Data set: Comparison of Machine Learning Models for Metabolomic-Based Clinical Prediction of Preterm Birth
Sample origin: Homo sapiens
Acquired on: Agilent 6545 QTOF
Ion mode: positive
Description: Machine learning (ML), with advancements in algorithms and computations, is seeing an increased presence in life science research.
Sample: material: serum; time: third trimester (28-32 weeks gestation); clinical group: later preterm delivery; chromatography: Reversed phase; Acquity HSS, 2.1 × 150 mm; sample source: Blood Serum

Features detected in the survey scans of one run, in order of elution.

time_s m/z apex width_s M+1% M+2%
365 177.148 9.8e2 3 - -
365 128.564 5.5e2 3 - -
365 261.108 1.2e3 6 - -
365 142.122 6.3e2 5 - -
366 229.143 3.2e3 3 11 -
366 163.568 8.0e2 4 - -
366 291.118 9.0e2 10 - -
366 368.209 7.9e2 8 39 -
366 237.146 1.7e3 5 - -
366 236.126 1.0e3 3 - -
366 317.192 9.2e2 3 - -
367 251.125 2.0e3 7 14 -
367 239.162 1.7e3 4 - -
367 319.114 5.7e2 8 - -
367 239.088 2.8e3 3 11 -
367 502.357 5.8e2 9 - -
368 271.151 2.1e3 4 - -
368 253.140 2.4e3 7 17 -
368 178.086 1.3e3 4 - -
368 255.119 1.1e3 3 - -
368 339.177 5.5e2 9 - -
368 231.060 5.4e2 5 - -
369 277.103 6.4e2 4 - -
369 164.107 6.2e2 3 - -
369 202.099 1.2e3 4 - -
369 225.110 1.1e3 4 - -
370 390.221 6.2e2 9 - -
370 204.099 3.8e3 3 9 -
371 412.235 6.1e2 8 - -
371 296.148 6.0e2 6 - -
371 285.094 1.5e3 4 - -
372 347.159 7.2e2 4 - -
372 303.120 3.3e3 4 14 -
372 265.141 1.5e3 16 - -
372 211.094 9.7e2 5 - -
372 125.096 5.8e2 5 - -
373 277.141 1.6e3 33 20 -
373 209.114 2.3e3 4 - -
373 477.266 7.9e2 9 - -
374 233.115 3.1e3 5 12 -
374 209.078 8.2e2 5 - -
374 357.188 2.7e3 3 15 -
374 361.218 6.3e2 3 - -
375 241.141 1.4e3 4 - -
375 190.123 8.1e2 4 - -
375 239.162 2.8e3 4 15 -
376 595.365 4.0e3 8 25 -
376 305.135 1.2e3 4 - -
376 231.099 1.1e3 7 - -
376 180.048 6.9e2 4 - -
376 521.291 6.3e2 9 - -
377 237.109 2.4e3 5 - -
377 197.078 1.8e3 4 - -
377 183.149 8.8e2 4 - -
378 225.147 8.1e2 4 - -
379 639.391 2.7e3 8 24 -
379 249.109 1.7e3 4 - -
379 264.157 1.2e3 3 - -
379 227.127 9.3e2 7 - -
379 223.093 1.4e3 7 - -
379 289.102 8.1e2 5 - -
379 291.120 7.8e2 6 - -
379 565.318 6.1e2 9 - -
379 275.125 5.7e2 11 - -
380 255.119 1.2e3 4 - -
380 105.033 7.0e2 3 - -
380 242.175 6.9e2 4 - -
380 261.109 2.0e3 7 19 -
380 326.982 5.8e2 3 - -
381 235.130 2.6e3 8 - -
381 302.031 8.3e2 3 - -
381 353.203 1.0e3 10 45 -
381 363.216 2.4e3 3 21 -
381 323.145 8.9e2 14 - -
382 683.417 1.4e3 8 - -
382 117.069 5.7e2 4 - -
382 208.075 1.3e3 3 31 -
383 209.115 2.1e3 5 - -
383 222.146 1.8e3 9 - -
383 399.177 6.6e2 2 - -
383 299.145 1.6e3 4 - -
384 235.094 2.2e3 3 - -
384 279.156 2.1e3 19 - -
384 252.156 1.1e3 4 - -
384 197.115 8.2e2 4 - -
384 684.421 5.2e2 8 - -
384 369.144 3.0e3 3 23 -
385 354.126 3.1e3 3 17 -
385 375.216 1.5e3 8 33 -
385 609.344 5.3e2 9 - -
385 357.187 4.1e3 3 14 -
385 157.077 7.9e2 3 - -
385 727.443 7.2e2 9 - -
385 351.177 6.5e2 7 - -
385 242.114 5.6e2 4 - -
385 229.039 5.4e2 4 - -
386 285.130 3.3e3 3 12 -
386 252.123 2.8e3 3 - -
386 255.193 1.4e3 3 - -
386 348.231 1.3e3 5 28 -
386 122.096 2.9e3 4 - -
386 121.088 7.0e2 4 - -
387 337.161 2.9e3 4 - -
387 265.104 6.0e2 11 - -
387 293.195 1.2e3 6 - -
388 243.157 2.0e3 5 - -
388 245.132 6.0e2 4 - -
388 195.099 1.8e3 4 - -
388 329.156 1.3e3 8 - -
388 397.229 1.4e3 8 41 -
388 264.174 6.5e2 4 - -
389 279.120 1.1e3 5 - -
389 419.242 1.0e3 8 44 -
390 246.243 2.7e3 3 15 -
390 433.276 1.9e3 9 21 -
390 241.177 6.3e2 3 - -
390 192.107 5.8e2 14 - -
390 241.104 1.0e3 4 - -
391 290.190 2.8e3 3 24 -
391 238.177 2.7e3 4 16 -
391 107.085 6.9e2 16 - -
391 478.305 6.7e2 9 - -
391 214.143 6.6e2 4 - -
391 403.228 5.1e2 11 - -
392 302.031 1.8e3 4 - -
392 339.177 9.0e2 9 - -
392 304.028 1.0e3 3 - -
392 314.231 5.5e2 8 - -
393 219.174 9.7e2 3 - -
393 441.255 8.7e2 8 42 -
393 477.302 3.1e3 8 - -
393 287.182 7.3e2 9 - -
393 124.551 5.1e2 19 - -
394 193.120 2.0e3 7 - -
394 432.256 1.7e3 5 - -
394 291.120 8.2e2 5 - -
394 463.269 7.0e2 8 53 -
394 280.188 5.4e2 5 - -
395 297.130 1.3e3 4 - -
395 227.104 1.3e3 4 - -
395 294.167 1.0e3 3 - -
395 219.099 8.7e2 5 - -
395 259.130 5.5e2 4 - -
395 521.328 4.0e3 9 20 -
395 267.120 2.6e3 5 - -
395 122.096 2.4e3 5 - -
396 253.140 2.1e3 6 - -
396 263.125 3.1e3 6 13 -
396 144.138 1.9e3 3 - -
396 311.109 1.2e3 4 - -
396 329.192 5.2e2 13 - -
397 206.117 6.9e2 3 - -
397 160.111 5.9e2 4 - -
397 236.162 5.4e2 3 - -
397 211.133 5.7e2 6 - -
398 387.234 2.1e3 6 21 -
398 285.166 1.4e3 4 - -
398 214.143 1.0e3 4 - -
398 243.158 8.2e2 4 - -
398 246.146 1.6e3 3 - -
398 331.208 1.5e3 6 18 -
398 305.135 7.1e2 7 - -
399 263.161 3.3e3 4 - -
399 156.138 5.2e2 3 - -
399 285.130 2.1e3 3 - -
401 401.167 3.3e3 3 15 -
401 142.562 1.9e3 3 - -
401 227.125 1.3e3 4 - -
401 205.083 7.0e2 17 - -
401 369.141 5.9e2 4 - -
401 609.381 3.9e3 9 26 -
401 109.101 1.5e3 4 - -
401 289.096 1.0e3 3 - -
401 131.001 6.4e2 4 - -
402 183.101 2.3e3 16 11 -
402 653.407 3.0e3 9 27 -
402 123.080 1.5e3 20 - -
402 322.216 1.2e3 4 27 -
402 311.145 1.0e3 10 - -
402 327.177 3.0e3 11 - -
403 170.154 9.7e2 3 - -
403 223.112 8.1e2 4 - -
403 247.147 6.2e2 4 - -
403 370.121 5.9e2 5 - -
403 698.436 5.2e2 9 - -
403 375.234 1.9e3 5 - -
404 271.115 2.6e3 5 - -
404 360.211 1.5e3 9 44 -
405 697.433 1.7e3 8 - -
405 208.133 1.6e3 3 - -
405 301.162 6.4e2 8 - -
405 253.177 6.2e2 5 - -
406 406.218 6.3e2 4 - -
406 741.458 1.0e3 8 - -
406 382.224 1.9e3 10 - -
407 297.130 1.4e3 4 - -
407 237.146 3.4e3 5 - -
407 261.109 2.5e3 3 17 -
407 177.089 9.1e2 3 - -
407 382.726 7.6e2 9 - -
407 401.759 5.2e2 8 - -
408 237.109 3.8e3 7 11 -
408 334.237 3.3e3 3 19 -
408 404.237 2.0e3 9 44 -
408 419.260 1.0e3 6 - -
408 356.219 6.1e2 3 - -
408 251.125 1.9e3 5 - -
408 226.974 1.5e3 4 - -
408 193.120 1.3e3 5 - -
409 267.120 1.1e3 8 - -
409 231.099 8.7e2 5 - -
409 345.187 5.8e2 5 - -
410 126.549 7.1e2 3 - -
410 210.146 2.2e3 3 - -
410 217.081 6.8e2 4 - -
410 213.111 5.3e2 5 - -
410 188.164 1.1e3 3 - -
410 426.752 8.4e2 8 - -
410 339.176 5.9e2 7 - -
411 68.993 1.2e3 88 - -
411 448.765 7.5e2 7 - -
411 292.190 5.8e2 8 - -
411 426.250 1.7e3 9 15 -
412 463.286 7.3e2 7 - -
412 78.997 6.2e2 88 - -
412 448.264 1.6e3 8 - -
412 219.174 1.2e3 4 - -
413 470.277 1.1e3 8 - -
413 257.171 6.0e2 5 - -
413 205.120 3.7e3 4 13 -
414 315.177 3.8e3 3 15 -
414 389.214 7.9e2 7 - -
414 369.141 1.3e3 4 - -
414 264.158 1.2e3 4 - -
415 492.289 7.9e2 9 - -
415 323.182 5.5e2 11 - -
415 319.117 5.2e2 4 - -
415 259.054 1.0e3 4 - -
415 447.270 8.0e2 5 - -
415 157.122 5.2e2 4 - -
415 230.175 3.0e3 6 12 -
415 219.097 1.0e3 4 - -
415 259.085 7.4e2 3 - -
415 146.565 6.0e2 5 - -
415 355.171 5.7e2 4 - -
415 470.778 5.3e2 9 - -
416 185.117 1.9e3 5 - -
416 271.151 1.8e3 4 - -
416 241.075 1.6e3 3 - -
416 323.145 9.1e2 10 - -
416 289.141 8.0e2 7 - -
416 514.302 7.1e2 9 - -
416 180.138 5.6e2 5 - -
416 141.554 3.9e3 3 - -
416 301.198 2.6e3 6 15 -
416 203.127 1.4e3 3 - -
416 142.055 6.4e2 3 - -
416 223.130 6.2e2 6 - -
416 449.211 5.3e2 3 - -
416 202.120 5.2e2 4 - -
416 212.019 3.0e3 3 12 -
416 137.096 7.1e2 8 - -
416 125.095 5.3e2 4 - -
417 226.180 3.1e3 4 14 -
417 244.190 2.8e3 3 16 -
417 433.240 5.8e2 8 - -
418 219.138 6.3e2 3 - -
418 163.038 5.7e2 3 - -
418 279.039 2.1e3 4 - -
418 158.153 1.2e3 4 - -
418 423.198 9.8e2 4 - -
419 313.161 1.0e3 4 - -
419 193.120 8.1e2 8 - -
419 256.130 6.3e2 4 - -
420 265.104 1.1e3 4 - -
420 337.161 7.9e2 8 - -
420 316.247 6.8e2 3 - -
421 237.109 1.6e3 5 - -
421 259.130 7.0e2 7 - -
421 139.112 5.4e2 10 - -
421 167.106 5.7e2 7 - -
422 253.140 1.6e3 5 - -
422 169.086 1.3e3 14 - -
422 209.151 1.0e3 5 - -
422 121.101 5.2e2 15 - -
422 186.149 8.1e2 4 - -
422 123.116 5.4e2 8 - -
423 90.008 8.0e2 46 - -
423 284.185 5.1e2 3 - -
423 233.115 3.8e3 4 13 -
423 265.141 1.7e3 12 - -
423 337.197 6.9e2 4 - -
423 211.132 5.6e2 5 - -
424 261.109 4.0e3 3 12 -
424 236.162 1.5e3 9 - -
424 313.198 1.2e3 4 - -
424 269.172 5.6e2 11 - -
424 292.152 8.7e2 4 - -
424 442.336 6.1e2 6 - -
424 339.140 6.0e2 4 - -
425 249.145 2.0e3 11 - -
425 381.187 6.4e2 9 - -
425 580.373 5.6e2 9 - -
425 221.114 5.4e2 8 - -
425 291.120 1.6e3 4 - -
425 535.344 1.5e3 10 - -
425 491.316 1.1e3 9 - -
425 191.164 6.8e2 4 - -
426 251.125 3.6e3 4 13 -
426 253.105 2.0e3 4 - -
426 166.075 5.4e2 6 - -
426 251.162 9.3e2 15 - -
426 285.203 7.7e2 4 - -
427 579.370 2.0e3 10 - -
427 623.396 2.4e3 9 24 -
427 667.422 2.4e3 9 - -
427 130.966 1.2e3 73 - -
427 255.156 6.0e2 7 - -
428 253.177 1.7e3 4 - -
428 711.448 1.7e3 9 - -
428 153.127 8.3e2 3 - -
428 171.138 6.4e2 3 - -
428 389.232 2.2e3 8 - -
428 490.297 1.8e3 6 - -
428 367.218 1.5e3 9 37 -
429 279.120 7.5e2 7 - -
429 254.175 6.7e2 5 - -
429 257.226 5.2e2 3 - -
429 263.125 2.0e3 4 - -
429 341.192 1.5e3 6 19 -
429 668.425 7.7e2 10 - -
429 423.198 1.6e3 3 18 -
429 535.286 1.0e3 3 - -
429 269.136 8.7e2 6 - -
430 163.075 4.0e3 4 11 -
430 145.065 1.4e3 4 - -
430 142.041 1.0e3 4 - -
430 389.734 9.5e2 8 - -
430 411.746 9.3e2 10 - -
430 117.069 9.1e2 3 - -
430 270.205 5.3e2 4 - -
430 292.188 6.3e2 4 - -
430 799.500 5.8e2 9 - -
430 433.259 2.3e3 9 18 -
430 755.474 1.1e3 9 - -
430 408.767 6.2e2 8 - -
431 411.245 2.6e3 9 - -
431 328.096 5.1e2 3 - -
431 313.133 1.8e3 4 18 -
431 158.154 1.8e3 4 - -
431 320.183 1.3e3 3 - -
431 593.326 1.0e3 3 - -
431 329.103 6.9e2 3 - -
431 239.163 6.8e2 11 - -
431 294.159 6.6e2 2 - -
431 359.137 6.1e2 4 - -
431 171.101 5.2e2 5 - -
431 319.148 4.0e3 4 18 -
431 571.343 1.3e3 2 29 -
431 433.760 9.0e2 10 - -
431 430.780 6.5e2 9 - -
432 455.271 2.0e3 10 17 -
432 157.070 1.3e3 3 - -
432 227.059 6.4e2 3 - -
432 243.135 6.3e2 5 - -
432 185.569 5.2e2 4 - -
432 321.166 9.9e2 8 - -
432 626.351 5.9e2 4 - -
432 452.793 5.7e2 11 - -
433 301.198 1.1e3 12 - -
433 499.799 6.9e2 10 33 -
433 373.219 2.7e3 6 15 -
433 477.285 1.8e3 8 51 -
433 474.807 6.1e2 8 - -
433 380.279 5.6e2 4 - -
433 455.773 9.3e2 8 - -
434 499.297 1.6e3 9 14 -
434 353.193 6.2e2 6 - -
434 390.226 5.9e2 3 - -
434 466.314 1.0e3 3 25 -
434 285.166 8.9e2 6 - -
434 488.299 1.1e3 4 34 -
435 543.323 7.5e2 9 62 -
435 521.312 1.0e3 9 48 -
435 219.159 3.1e3 3 11 -
435 131.001 2.8e3 4 - -
435 263.123 2.6e3 4 13 -
435 127.112 1.6e3 4 - -
435 291.156 1.6e3 7 18 -
435 266.145 1.2e3 3 - -
435 478.351 1.1e3 3 - -
435 217.119 9.2e2 5 - -
435 313.097 7.7e2 4 - -
435 339.177 6.9e2 7 - -
435 57.069 6.4e2 5 - -
436 241.140 2.8e3 5 15 -
436 347.208 2.7e3 2 39 -
436 170.083 2.0e3 5 - -
436 309.166 1.9e3 9 - -
436 320.101 1.3e3 4 - -
